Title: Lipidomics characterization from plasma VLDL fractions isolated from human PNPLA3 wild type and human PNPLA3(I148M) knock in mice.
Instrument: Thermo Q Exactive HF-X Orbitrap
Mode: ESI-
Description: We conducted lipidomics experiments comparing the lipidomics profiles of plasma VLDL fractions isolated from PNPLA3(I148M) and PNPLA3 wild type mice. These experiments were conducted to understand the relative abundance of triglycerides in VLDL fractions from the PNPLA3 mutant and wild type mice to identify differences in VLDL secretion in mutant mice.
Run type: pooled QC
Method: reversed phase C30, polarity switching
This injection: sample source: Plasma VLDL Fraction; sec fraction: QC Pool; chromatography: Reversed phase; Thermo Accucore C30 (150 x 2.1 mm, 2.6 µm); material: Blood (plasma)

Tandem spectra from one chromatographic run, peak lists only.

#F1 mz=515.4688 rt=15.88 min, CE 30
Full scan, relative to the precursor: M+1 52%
mz[388.0318] = 100
mz[472.9261] = 89
mz[136.9321] = 82
mz[249.2352] = 80

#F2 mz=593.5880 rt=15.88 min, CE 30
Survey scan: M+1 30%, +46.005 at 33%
mz[59.0127] = 100
mz[593.5878] = 47
mz[563.5797] = 39
mz[91.0208] = 31
mz[61.9872] = 30
mz[391.4644] = 30
mz[536.3060] = 28
mz[194.7662] = 26
mz[205.9074] = 26
mz[367.2820] = 26
mz[346.0006] = 24

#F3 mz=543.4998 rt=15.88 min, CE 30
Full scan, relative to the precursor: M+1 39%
mz[210.8268] = 100
mz[210.8137] = 58
mz[210.8355] = 19
mz[479.6620] = 15
mz[275.2092] = 14
mz[265.3253] = 14
mz[215.1195] = 14
mz[527.4482] = 13
mz[51.0728] = 13
mz[422.4659] = 13
mz[87.0414] = 13
mz[191.9293] = 12
mz[178.9009] = 12
mz[62.9089] = 12

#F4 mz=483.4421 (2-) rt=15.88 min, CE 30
mz[483.4414] = 100
mz[210.6727] = 37
mz[210.6618] = 8
mz[302.6080] = 8
mz[467.3924] = 8
mz[302.5866] = 6
mz[453.4587] = 4
mz[91.0208] = 4
mz[263.4185] = 4
mz[279.9503] = 4
mz[562.2066] = 3
mz[628.2763] = 3
mz[314.9091] = 3
mz[173.8490] = 3
mz[695.9050] = 3
mz[404.5623] = 3
mz[111.0710] = 3
mz[286.9868] = 3

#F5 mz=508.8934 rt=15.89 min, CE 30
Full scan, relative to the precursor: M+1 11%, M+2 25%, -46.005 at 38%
mz[59.0127] = 100
mz[479.4823] = 42
mz[474.3791] = 9
mz[250.8365] = 9
mz[365.3522] = 8
mz[61.9791] = 7
mz[114.9568] = 7

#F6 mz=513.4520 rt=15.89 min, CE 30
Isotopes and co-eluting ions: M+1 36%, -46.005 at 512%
mz[210.2587] = 100
mz[513.4514] = 76
mz[93.0167] = 33
mz[91.0211] = 17
mz[421.4053] = 9
mz[132.9372] = 8
mz[114.8668] = 8
mz[500.2176] = 8
mz[444.2693] = 8
mz[281.8753] = 8
mz[322.6979] = 8
mz[140.9076] = 7
mz[232.9015] = 6

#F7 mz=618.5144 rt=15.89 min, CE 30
mz[210.2595] = 100
mz[210.2323] = 42
mz[453.9569] = 41
mz[115.9196] = 40
mz[433.6705] = 37
mz[454.0058] = 35
mz[612.9905] = 35
mz[410.7672] = 30
mz[414.1574] = 30
mz[281.0779] = 30
mz[301.0413] = 30
mz[315.9585] = 30
mz[76.9202] = 28
mz[89.9953] = 28
mz[125.0574] = 28

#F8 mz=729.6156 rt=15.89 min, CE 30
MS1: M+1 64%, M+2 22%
mz[264.7085] = 100
mz[119.0219] = 99
mz[112.9847] = 95
mz[105.9790] = 95
mz[424.2190] = 94
mz[88.9694] = 94
mz[126.0165] = 93
mz[79.9754] = 91

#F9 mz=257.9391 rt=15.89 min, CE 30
mz[257.9389] = 100
mz[128.0092] = 23
mz[211.0022] = 17
mz[145.9410] = 2
mz[254.9587] = 2
mz[229.1878] = 1

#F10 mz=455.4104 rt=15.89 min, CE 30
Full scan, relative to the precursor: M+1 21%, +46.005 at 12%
mz[455.4101] = 100
mz[439.3618] = 12
mz[325.1832] = 10
mz[377.3716] = 7
mz[120.0184] = 6
mz[415.1269] = 6
mz[89.0429] = 6
mz[383.2448] = 6
mz[116.9448] = 5
mz[347.3171] = 5
mz[218.1998] = 5

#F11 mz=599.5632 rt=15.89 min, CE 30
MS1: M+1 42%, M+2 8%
mz[91.0211] = 100
mz[61.9872] = 47
mz[503.6638] = 44
mz[134.0422] = 43
mz[226.0150] = 40
mz[277.0184] = 40
mz[113.1380] = 38

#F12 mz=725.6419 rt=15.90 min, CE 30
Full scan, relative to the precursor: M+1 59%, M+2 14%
mz[286.2360] = 100
mz[546.4985] = 95
mz[276.8086] = 92
mz[142.9063] = 89
mz[395.8346] = 88
mz[591.3155] = 84
mz[355.8889] = 82
mz[86.0982] = 82
mz[328.7403] = 77
mz[152.0991] = 77
mz[93.0429] = 71

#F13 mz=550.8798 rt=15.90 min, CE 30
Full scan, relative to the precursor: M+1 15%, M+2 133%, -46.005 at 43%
mz[59.0128] = 100
mz[269.2625] = 48
mz[211.1359] = 45
mz[120.8335] = 45
mz[60.0558] = 42

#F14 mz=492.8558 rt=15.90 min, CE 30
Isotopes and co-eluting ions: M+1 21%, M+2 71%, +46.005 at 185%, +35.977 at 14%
mz[442.9962] = 100
mz[55.9565] = 96
mz[202.1168] = 86
mz[290.7253] = 86
mz[111.9048] = 82
mz[334.0349] = 81
mz[111.9930] = 79
mz[61.9820] = 78
mz[246.7305] = 77
mz[133.1254] = 77
mz[148.8739] = 74

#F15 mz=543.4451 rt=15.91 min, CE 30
mz[210.2435] = 100
mz[210.2538] = 15
mz[314.8362] = 7
mz[184.9301] = 6
mz[242.7575] = 6
mz[358.2800] = 6
mz[130.8400] = 5
mz[73.0993] = 5

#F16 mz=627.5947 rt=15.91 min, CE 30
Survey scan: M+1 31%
mz[210.2252] = 100
mz[91.0210] = 50
mz[210.2478] = 49
mz[210.2027] = 28
mz[553.1928] = 26
mz[459.8389] = 25

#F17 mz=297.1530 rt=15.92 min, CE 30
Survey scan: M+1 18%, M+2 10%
mz[297.1529] = 100
mz[264.9845] = 2
mz[281.0164] = 2
mz[149.0083] = 1
mz[232.9247] = 1
mz[76.0998] = 1
mz[230.7634] = 1
mz[215.1832] = 1

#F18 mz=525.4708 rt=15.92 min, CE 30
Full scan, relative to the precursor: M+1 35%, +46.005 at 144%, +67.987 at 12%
mz[210.8883] = 100
mz[509.4388] = 90
mz[91.0210] = 74
mz[210.8760] = 22
mz[384.3380] = 10
mz[93.0166] = 10
mz[421.3951] = 9
mz[72.1030] = 9
mz[221.0994] = 9
mz[436.3427] = 9
mz[245.0949] = 7

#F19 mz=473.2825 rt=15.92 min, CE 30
mz[473.2827] = 100
mz[210.7761] = 45
mz[210.7664] = 6
mz[179.0000] = 3
mz[249.8998] = 3
mz[75.9403] = 3
mz[88.9594] = 3

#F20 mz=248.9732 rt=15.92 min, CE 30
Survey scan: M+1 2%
mz[248.9731] = 100
mz[112.9845] = 1

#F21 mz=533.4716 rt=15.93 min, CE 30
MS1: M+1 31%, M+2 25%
mz[356.4065] = 100
mz[60.9071] = 87
mz[212.2138] = 84
mz[247.8601] = 81
mz[237.8403] = 72
mz[124.1243] = 70

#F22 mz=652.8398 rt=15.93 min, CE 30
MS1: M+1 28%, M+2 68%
mz[115.9196] = 100
mz[91.0209] = 57
mz[158.9746] = 51
mz[100.9323] = 50
mz[363.7891] = 47
mz[346.9523] = 45
mz[588.2618] = 44
mz[621.6349] = 43
mz[79.9923] = 40
mz[184.2389] = 39
mz[398.7423] = 38
mz[262.1608] = 37
mz[126.8744] = 36
mz[64.0932] = 36
mz[251.1002] = 35

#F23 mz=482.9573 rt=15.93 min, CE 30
mz[210.8359] = 100
mz[59.0128] = 31
mz[210.8234] = 21
mz[452.4544] = 18
mz[453.4615] = 12
mz[91.0210] = 11
mz[75.0078] = 10
mz[57.9788] = 8
mz[155.8830] = 8
mz[237.8348] = 8
mz[252.8633] = 8
mz[213.2628] = 8

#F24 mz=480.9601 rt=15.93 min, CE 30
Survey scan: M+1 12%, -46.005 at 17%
mz[59.0127] = 100
mz[451.4517] = 52
mz[409.3115] = 11
mz[435.4577] = 5
mz[381.1992] = 5
mz[232.0304] = 4
mz[363.0598] = 4
mz[332.6630] = 4

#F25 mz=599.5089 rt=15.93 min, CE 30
mz[91.0209] = 100
mz[431.2409] = 50
mz[503.8215] = 49
mz[533.0011] = 48
mz[116.9278] = 46
mz[449.2938] = 45
mz[380.0358] = 45
mz[272.2242] = 43

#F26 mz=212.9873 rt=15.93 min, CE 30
mz[128.0091] = 100
mz[118.9232] = 48
mz[168.9888] = 33
mz[112.9847] = 9
mz[166.9930] = 7
mz[104.0484] = 4
mz[169.1230] = 4
mz[109.0648] = 4
mz[106.8992] = 4
mz[134.0681] = 4
mz[159.0429] = 4
mz[94.8850] = 3
mz[78.9179] = 3

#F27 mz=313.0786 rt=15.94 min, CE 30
mz[91.0210] = 100
mz[212.1519] = 38
mz[212.1626] = 5
mz[249.1872] = 5
mz[241.2140] = 5
mz[296.7673] = 4
mz[182.8124] = 4

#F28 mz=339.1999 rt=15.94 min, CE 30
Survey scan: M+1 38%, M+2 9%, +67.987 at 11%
mz[339.1997] = 100
mz[210.8054] = 29
mz[211.1422] = 3
mz[213.2058] = 2
mz[52.0581] = 2
mz[165.1698] = 2

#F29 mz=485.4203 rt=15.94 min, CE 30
mz[485.4199] = 100
mz[93.0166] = 38
mz[479.5473] = 10
mz[61.9873] = 10
mz[133.0647] = 9
mz[62.0147] = 9
mz[50.8964] = 8

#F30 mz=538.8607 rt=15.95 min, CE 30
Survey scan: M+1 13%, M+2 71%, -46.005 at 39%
mz[59.0128] = 100
mz[508.5196] = 31
mz[523.4548] = 21
mz[484.8039] = 20
mz[406.9545] = 17
mz[412.4379] = 17
mz[135.0349] = 16
mz[320.9432] = 16
